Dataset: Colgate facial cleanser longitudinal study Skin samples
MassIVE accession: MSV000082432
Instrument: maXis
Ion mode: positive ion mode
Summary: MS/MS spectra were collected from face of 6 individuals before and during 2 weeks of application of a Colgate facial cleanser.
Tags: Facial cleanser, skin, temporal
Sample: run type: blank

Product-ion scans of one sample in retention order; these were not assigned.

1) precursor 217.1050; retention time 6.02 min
217.104 | 100.0
157.050 | 26.9
160.988 | 19.0

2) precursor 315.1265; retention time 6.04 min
149.059 | 100.0
150.064 | 27.1
255.146 | 19.1
313.201 | 16.1
249.999 | 13.5
273.141 | 11.7
277.228 | 10.8
265.245 | 10.5
158.856 | 4.9

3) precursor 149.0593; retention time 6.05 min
149.061 | 100.0
131.927 | 25.4

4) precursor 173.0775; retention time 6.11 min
173.081 | 100.0
111.078 | 25.2
167.956 | 19.3
153.958 | 17.1
90.901 | 12.8

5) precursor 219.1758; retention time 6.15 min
219.176 | 100.0
201.153 | 11.1

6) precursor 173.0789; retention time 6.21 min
173.082 | 100.0
149.939 | 46.8

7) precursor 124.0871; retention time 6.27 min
124.090 | 100.0
123.074 | 21.0

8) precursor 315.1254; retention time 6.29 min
149.062 | 100.0
313.166 | 17.1
159.120 | 16.2
182.161 | 15.7
150.064 | 13.1
200.912 | 12.4
275.134 | 11.7
313.201 | 10.1
137.131 | 9.4
279.229 | 7.7
91.900 | 4.2

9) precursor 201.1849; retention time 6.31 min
201.187 | 100.0
117.090 | 17.9
173.142 | 4.1

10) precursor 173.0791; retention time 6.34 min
173.076 | 100.0
167.949 | 30.3
149.938 | 26.5

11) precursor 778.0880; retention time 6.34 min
693.990 | 100.0
778.092 | 51.0
449.959 | 50.2
736.055 | 38.1
226.917 | 35.2
228.062 | 28.9
246.940 | 26.0
225.935 | 25.5
564.869 | 25.1
361.955 | 23.0
317.947 | 21.8
694.995 | 21.8
289.944 | 20.9
561.988 | 20.5
245.934 | 20.1
599.984 | 18.4
337.098 | 17.6
676.960 | 17.2
521.975 | 16.7
737.062 | 16.7
277.916 | 15.9
738.032 | 15.1
316.973 | 14.2
563.088 | 13.4
469.950 | 10.9
346.045 | 4.6
355.678 | 4.6

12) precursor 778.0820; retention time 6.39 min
693.997 | 100.0
694.997 | 26.3
561.971 | 23.9
264.931 | 19.3
736.053 | 18.5
338.914 | 18.0
536.868 | 17.7
310.931 | 17.2
736.016 | 17.2
388.987 | 15.8
607.201 | 13.7
321.916 | 13.4
430.958 | 13.4
382.801 | 11.3
210.915 | 11.0
314.958 | 11.0
175.987 | 10.7
475.029 | 9.9
337.102 | 9.1
562.458 | 9.1
442.096 | 8.6
480.846 | 8.6
409.951 | 7.0
510.749 | 7.0
581.978 | 6.2
775.408 | 5.9
737.069 | 5.6
453.016 | 5.1

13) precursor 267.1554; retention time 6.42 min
215.182 | 100.0
249.239 | 73.4
189.122 | 68.3
265.250 | 64.6
211.095 | 30.4
231.167 | 13.9

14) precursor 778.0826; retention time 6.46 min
693.983 | 100.0
778.088 | 89.6
541.964 | 34.5
317.929 | 31.4
277.219 | 27.4
258.860 | 24.0
267.017 | 21.2
736.036 | 21.2
561.957 | 20.9
243.945 | 20.6
449.963 | 20.3
240.981 | 16.3
362.122 | 15.4
285.075 | 15.1
461.248 | 14.8
737.051 | 14.8
385.142 | 14.5
429.938 | 12.0
431.937 | 11.7
581.809 | 11.1
694.990 | 8.3
695.726 | 7.7
156.035 | 7.1
693.714 | 6.8
697.804 | 4.9
694.867 | 4.6

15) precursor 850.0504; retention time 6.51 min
808.002 | 100.0
850.048 | 63.8
809.008 | 32.9
675.983 | 12.6
184.077 | 11.3
229.964 | 6.9
478.194 | 6.7
238.962 | 6.6
462.015 | 6.2
655.970 | 6.2
299.932 | 5.9
388.981 | 5.9
431.944 | 5.6
369.185 | 5.3
429.960 | 5.0
435.155 | 5.0
229.928 | 4.7
635.978 | 4.7
501.003 | 4.6
226.994 | 4.4
327.160 | 4.4
408.996 | 4.4
543.971 | 4.4
401.931 | 4.3
545.944 | 4.2
268.931 | 4.1
325.199 | 4.0
451.949 | 3.9

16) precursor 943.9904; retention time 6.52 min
943.989 | 100.0
255.059 | 15.3
387.165 | 14.6
236.979 | 12.9
427.210 | 12.9
587.036 | 11.6
501.259 | 11.4
906.120 | 8.7
693.288 | 8.4
348.797 | 7.2
664.087 | 6.2
844.043 | 4.9

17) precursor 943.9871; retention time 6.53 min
943.985 | 100.0
655.100 | 15.3
279.039 | 12.1
291.122 | 11.4
430.838 | 10.7
717.381 | 10.5
610.427 | 9.8
722.858 | 9.8
853.197 | 9.1
821.189 | 7.2
582.152 | 7.0
286.259 | 6.7
808.971 | 6.3
509.006 | 4.7
712.192 | 4.2
921.277 | 3.7
783.004 | 2.8

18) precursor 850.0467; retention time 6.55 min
808.001 | 100.0
850.051 | 76.7
809.016 | 16.9
247.933 | 10.1
695.995 | 9.8
227.921 | 8.9
675.984 | 8.9
248.911 | 8.2
194.008 | 8.0
655.962 | 7.8
319.156 | 7.2
523.999 | 7.1
508.581 | 6.7
543.972 | 6.4
238.953 | 6.3
228.909 | 6.2
237.939 | 6.0
338.941 | 6.0
678.163 | 6.0
225.936 | 5.9
418.093 | 5.6
513.961 | 5.6
355.015 | 5.2
347.999 | 4.8
460.993 | 4.8
396.915 | 4.7
299.938 | 4.6
442.008 | 4.5

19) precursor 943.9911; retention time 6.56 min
943.994 | 100.0
671.386 | 12.2
420.892 | 10.5
694.403 | 7.6
554.281 | 6.9
415.179 | 6.4
333.055 | 6.0
750.943 | 5.6
497.022 | 4.2
700.886 | 4.2
546.131 | 4.0

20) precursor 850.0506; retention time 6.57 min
808.000 | 100.0
809.000 | 46.7
850.044 | 33.6
675.986 | 13.3
319.941 | 11.2
480.014 | 9.0
436.949 | 7.9
383.180 | 7.8
392.953 | 7.6
247.928 | 7.5
434.986 | 7.4
175.984 | 7.3
543.965 | 7.3
248.917 | 6.9
298.911 | 6.5
244.939 | 6.1
494.089 | 6.1
299.928 | 6.0
320.940 | 5.9
288.976 | 5.7
413.251 | 5.7
366.225 | 5.4
236.973 | 5.2
471.946 | 5.0
573.994 | 4.9
623.645 | 4.9
655.985 | 4.9
808.946 | 4.7

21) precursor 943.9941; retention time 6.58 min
943.993 | 100.0
331.948 | 32.2
673.361 | 21.5
426.897 | 18.2
557.829 | 16.3
356.286 | 14.8
427.174 | 14.4
388.043 | 13.7
370.855 | 10.4
504.271 | 9.6
739.716 | 8.1

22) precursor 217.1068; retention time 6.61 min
217.104 | 100.0
97.103 | 19.6
159.120 | 19.0
144.018 | 14.7
199.097 | 13.2

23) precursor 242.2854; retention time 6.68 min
242.283 | 100.0
173.013 | 9.7

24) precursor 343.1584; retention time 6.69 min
163.079 | 100.0
341.265 | 80.7
301.138 | 35.7
172.967 | 24.5
326.021 | 21.6
341.317 | 20.4
211.084 | 18.2
341.064 | 16.0
325.186 | 7.1
240.965 | 4.8

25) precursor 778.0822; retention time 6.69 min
693.992 | 100.0
778.073 | 54.9
736.049 | 40.6
561.966 | 23.2
695.014 | 23.2
429.960 | 19.7
200.859 | 16.8
579.994 | 16.8
123.037 | 16.2
225.006 | 15.9
234.094 | 15.9
348.950 | 15.2
257.949 | 14.6
575.252 | 14.3
694.965 | 14.0
265.009 | 13.0
737.041 | 13.0
317.932 | 12.4
594.997 | 12.1
694.069 | 11.7
542.985 | 11.4
775.484 | 10.8
600.261 | 10.5
391.926 | 10.2
738.055 | 9.2
391.978 | 8.3
659.310 | 7.9
391.802 | 7.3

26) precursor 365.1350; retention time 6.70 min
365.136 | 100.0
243.092 | 12.4
195.061 | 10.3
363.254 | 10.0
329.271 | 8.9
197.081 | 7.4
329.204 | 6.8
303.219 | 6.5
293.129 | 3.3

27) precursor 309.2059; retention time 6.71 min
309.207 | 100.0
161.083 | 23.2
178.158 | 20.6
249.096 | 20.6
291.140 | 20.3
231.052 | 17.1
178.125 | 16.8
215.061 | 16.1
275.170 | 14.8
225.989 | 14.5
259.121 | 14.5
307.152 | 7.4

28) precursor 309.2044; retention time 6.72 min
309.204 | 100.0
288.100 | 12.9
80.945 | 12.4
249.185 | 11.8
285.066 | 11.8
171.009 | 11.0
291.156 | 10.8
307.202 | 9.7
127.081 | 9.3
293.206 | 8.7
307.232 | 7.4
307.260 | 7.2
268.875 | 6.3

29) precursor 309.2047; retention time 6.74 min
309.202 | 100.0
307.222 | 23.4
307.185 | 21.6
149.024 | 16.5
307.111 | 15.9
293.222 | 14.1
165.130 | 12.6
307.144 | 8.1

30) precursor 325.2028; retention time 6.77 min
325.199 | 100.0
139.077 | 20.7
323.161 | 20.4
85.102 | 19.4
89.940 | 18.3
197.080 | 17.2
323.261 | 16.7
183.133 | 16.2
266.935 | 14.1
285.276 | 13.8

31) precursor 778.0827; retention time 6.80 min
693.994 | 100.0
695.005 | 44.5
778.073 | 25.3
736.039 | 24.2
561.973 | 21.1
173.991 | 18.2
449.952 | 16.9
695.996 | 15.9
311.186 | 15.1
465.190 | 13.8
630.956 | 13.8
229.047 | 13.5
317.934 | 13.3
164.962 | 12.8
449.303 | 12.5
271.113 | 12.2
403.963 | 12.2
737.054 | 12.2
575.246 | 11.5
721.817 | 10.9
298.920 | 10.4
509.974 | 10.4
541.960 | 10.4
734.889 | 10.2
401.204 | 9.9
469.969 | 9.9
429.938 | 9.6
662.530 | 9.6

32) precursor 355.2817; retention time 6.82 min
355.278 | 100.0
331.302 | 48.4
222.059 | 34.5
157.108 | 15.9
230.143 | 15.9
312.186 | 9.9
313.206 | 9.9
209.084 | 9.2
216.135 | 8.9
295.159 | 6.5
332.842 | 2.7

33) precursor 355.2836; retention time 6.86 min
355.288 | 100.0
331.300 | 20.3
230.140 | 18.6
332.302 | 17.1
82.943 | 11.6
353.199 | 11.6
191.109 | 9.9
100.072 | 9.7
260.247 | 9.7
320.158 | 8.0
327.109 | 7.8
297.241 | 7.6
339.294 | 7.6
353.253 | 5.9
331.875 | 4.6
235.215 | 2.8

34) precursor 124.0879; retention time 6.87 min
124.087 | 100.0
124.041 | 14.5
123.066 | 12.1
123.086 | 5.2

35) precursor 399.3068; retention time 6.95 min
399.304 | 100.0
97.101 | 21.9
183.023 | 17.9
93.061 | 15.7
299.151 | 12.4
343.299 | 12.1
397.094 | 10.0
244.846 | 9.5
384.262 | 8.3
397.199 | 7.6
216.176 | 4.5
397.353 | 4.5
211.069 | 3.8

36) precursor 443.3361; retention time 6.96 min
443.335 | 100.0
242.152 | 11.0
340.323 | 10.7
123.038 | 10.3
104.003 | 9.8
122.112 | 9.8
225.881 | 9.8
309.023 | 9.4
441.212 | 9.2
399.230 | 8.3
369.185 | 7.7
402.103 | 7.7
407.195 | 7.0
92.881 | 6.8
441.295 | 6.4
403.353 | 6.3
411.221 | 6.1

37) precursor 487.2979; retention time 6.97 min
487.305 | 100.0
431.237 | 67.9
319.111 | 60.9
375.169 | 51.4
376.179 | 39.7
263.046 | 31.4
432.241 | 18.9
247.092 | 16.6
175.080 | 16.4
195.128 | 15.9
173.074 | 13.6
183.065 | 12.9
433.242 | 12.5
264.055 | 12.1
485.493 | 10.2
354.936 | 9.3
485.230 | 9.1
193.083 | 8.1
113.002 | 7.2
320.106 | 7.2
484.310 | 5.5
485.193 | 5.5
455.058 | 4.2
266.744 | 3.0
321.151 | 3.0

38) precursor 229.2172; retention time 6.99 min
229.218 | 100.0
89.060 | 12.0
124.087 | 12.0
219.098 | 11.6
95.087 | 10.8
103.071 | 10.8
121.081 | 8.3

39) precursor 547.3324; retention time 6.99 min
487.297 | 100.0
375.177 | 65.8
509.284 | 61.5
431.236 | 60.4
488.301 | 56.3
263.047 | 48.8
376.177 | 37.5
319.109 | 20.8
393.179 | 8.5
320.114 | 7.5
337.119 | 7.3
490.312 | 6.9
432.245 | 6.6
249.886 | 6.5
243.079 | 6.3
505.300 | 6.2
487.370 | 6.0
377.182 | 5.7
414.871 | 5.7
321.116 | 5.3
489.292 | 5.2
509.466 | 5.2
414.830 | 5.1
485.910 | 4.6
378.180 | 4.4
527.291 | 4.4
375.818 | 4.2
262.809 | 3.6

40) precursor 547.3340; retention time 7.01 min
487.299 | 100.0
375.172 | 75.5
431.236 | 72.8
488.295 | 56.7
263.047 | 41.1
509.279 | 40.9
319.109 | 34.4
376.180 | 25.8
432.247 | 16.2
320.107 | 11.1
302.984 | 10.2
505.307 | 7.4
117.948 | 6.7
115.960 | 6.2
485.342 | 6.0
489.310 | 5.2
510.274 | 5.2
507.284 | 4.8
245.034 | 4.8
449.244 | 4.8
347.219 | 4.7
433.239 | 4.6
373.316 | 4.5
393.186 | 4.4
545.254 | 4.4
321.117 | 4.1
277.222 | 4.0
230.947 | 3.8

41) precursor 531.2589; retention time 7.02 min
531.267 | 100.0
319.110 | 11.5
431.243 | 8.6
375.180 | 8.0
488.301 | 6.1
487.328 | 5.2
378.164 | 4.9
329.153 | 4.8
529.266 | 4.8
487.284 | 4.4
527.060 | 4.0
263.049 | 3.6
320.101 | 3.4
394.049 | 3.4
299.149 | 3.1
513.334 | 2.9
264.046 | 1.1

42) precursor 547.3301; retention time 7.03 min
487.300 | 100.0
375.174 | 70.2
319.108 | 40.2
431.232 | 38.0
263.048 | 29.8
488.306 | 25.5
509.271 | 25.4
320.115 | 16.2
376.184 | 13.3
264.052 | 9.9
133.071 | 8.5
545.363 | 7.8
338.106 | 5.5
237.083 | 5.4
489.178 | 5.2
432.234 | 5.1
258.102 | 4.5
393.192 | 4.5
432.429 | 4.5
377.269 | 4.4
527.296 | 4.4
293.151 | 4.3
215.065 | 4.1
510.285 | 3.6
377.165 | 3.4
489.299 | 3.3
523.119 | 2.0
545.453 | 2.0

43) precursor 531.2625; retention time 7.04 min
531.262 | 100.0
319.108 | 18.2
251.128 | 11.6
263.037 | 10.8
347.166 | 9.4
431.217 | 9.4
515.228 | 9.3
203.070 | 9.2
197.076 | 9.0
489.301 | 8.7
327.141 | 7.9
411.115 | 7.4
487.304 | 7.4
376.175 | 7.2
213.066 | 6.7
403.298 | 6.4
432.239 | 6.0
271.112 | 5.9
93.066 | 5.5
434.989 | 5.2
411.162 | 5.1
488.311 | 4.8
365.142 | 4.5
414.394 | 3.6
255.904 | 1.8

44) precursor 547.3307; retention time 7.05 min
319.110 | 100.0
375.173 | 98.1
431.235 | 88.3
487.299 | 83.4
509.279 | 52.1
263.049 | 31.2
432.232 | 26.8
488.313 | 26.8
320.117 | 23.6
547.339 | 16.9
232.980 | 13.4
337.103 | 12.5
545.391 | 12.4
367.192 | 11.7
291.230 | 10.2
377.186 | 9.5
163.145 | 9.0
505.333 | 9.0
201.970 | 8.5
264.049 | 8.5
427.192 | 8.5
231.076 | 8.1
431.355 | 7.8
291.143 | 6.6
393.191 | 6.3
485.097 | 6.1
300.968 | 5.9
489.304 | 5.8

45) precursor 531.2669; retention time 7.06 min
531.263 | 100.0
431.226 | 23.9
178.092 | 16.4
345.252 | 15.9
488.301 | 15.9
487.300 | 14.7
284.115 | 13.9
320.115 | 13.7
454.924 | 13.4
151.978 | 12.2
432.246 | 10.9
493.069 | 10.9
416.823 | 10.2
268.142 | 9.9
245.048 | 9.2
444.319 | 9.2
347.257 | 8.2
263.044 | 6.5
376.171 | 6.2
322.132 | 4.2
528.488 | 3.7

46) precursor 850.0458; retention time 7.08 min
808.000 | 100.0
850.049 | 26.4
809.010 | 16.1
563.969 | 4.3
509.285 | 4.0
295.923 | 3.7
266.929 | 3.6
460.990 | 3.6
531.259 | 3.5
592.978 | 3.4
288.925 | 3.3
299.257 | 3.3
308.979 | 3.2
227.910 | 3.2
810.030 | 3.1
248.923 | 3.0
452.956 | 3.0
297.240 | 2.9
319.948 | 2.8
793.425 | 2.8
808.772 | 2.8
656.972 | 2.6
254.969 | 2.6
693.991 | 2.6
318.926 | 2.5
583.976 | 2.4
365.141 | 2.3
543.950 | 2.3

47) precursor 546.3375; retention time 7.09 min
375.171 | 100.0
487.302 | 60.0
319.107 | 38.0
263.051 | 31.4
376.177 | 28.1
377.176 | 16.3
233.104 | 16.1
426.466 | 15.4
345.154 | 14.9
253.138 | 12.9
528.389 | 11.8
320.109 | 11.1
488.293 | 10.9
431.239 | 10.4
393.187 | 9.5
260.110 | 8.6
367.169 | 8.6
220.956 | 8.1
485.144 | 6.6
543.212 | 6.6
432.221 | 6.3
260.804 | 6.1
275.170 | 5.7
490.295 | 5.0
264.044 | 3.6

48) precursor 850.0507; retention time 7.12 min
808.008 | 100.0
850.047 | 61.3
809.008 | 39.3
810.008 | 13.6
501.024 | 13.5
675.987 | 12.5
359.951 | 11.5
635.977 | 9.6
258.962 | 9.3
297.941 | 9.0
245.942 | 8.2
337.947 | 8.2
411.947 | 8.2
246.929 | 7.9
656.015 | 7.0
228.907 | 6.8
247.938 | 6.7
184.074 | 6.6
328.975 | 6.6
471.960 | 6.1
299.936 | 5.9
503.921 | 5.8
695.995 | 5.8
531.263 | 5.3
269.939 | 5.1
368.178 | 4.9
451.952 | 4.9
533.267 | 4.8

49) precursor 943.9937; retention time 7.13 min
943.995 | 100.0
509.303 | 17.8
551.163 | 14.4
291.208 | 13.9
255.119 | 10.7
198.082 | 9.7
814.704 | 9.2
694.918 | 8.5
941.630 | 7.3
371.260 | 6.6
925.966 | 5.1
193.174 | 4.6

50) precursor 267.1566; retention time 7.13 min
267.155 | 100.0
227.194 | 20.5
192.115 | 20.2
231.219 | 16.3
183.143 | 6.8

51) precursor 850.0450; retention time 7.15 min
807.999 | 100.0
850.047 | 51.8
808.996 | 24.4
543.954 | 10.3
675.991 | 7.8
215.093 | 7.6
563.969 | 7.5
221.946 | 7.0
676.982 | 6.9
421.185 | 6.8
471.962 | 6.8
676.036 | 6.7
340.926 | 6.6
765.950 | 6.2
254.973 | 6.1
267.009 | 5.9
299.265 | 5.9
299.929 | 5.7
586.957 | 5.7
533.264 | 5.3
165.156 | 5.1
498.988 | 4.7
532.280 | 4.7
451.950 | 4.5
846.581 | 4.4
443.018 | 4.2
321.967 | 4.1
696.008 | 3.9
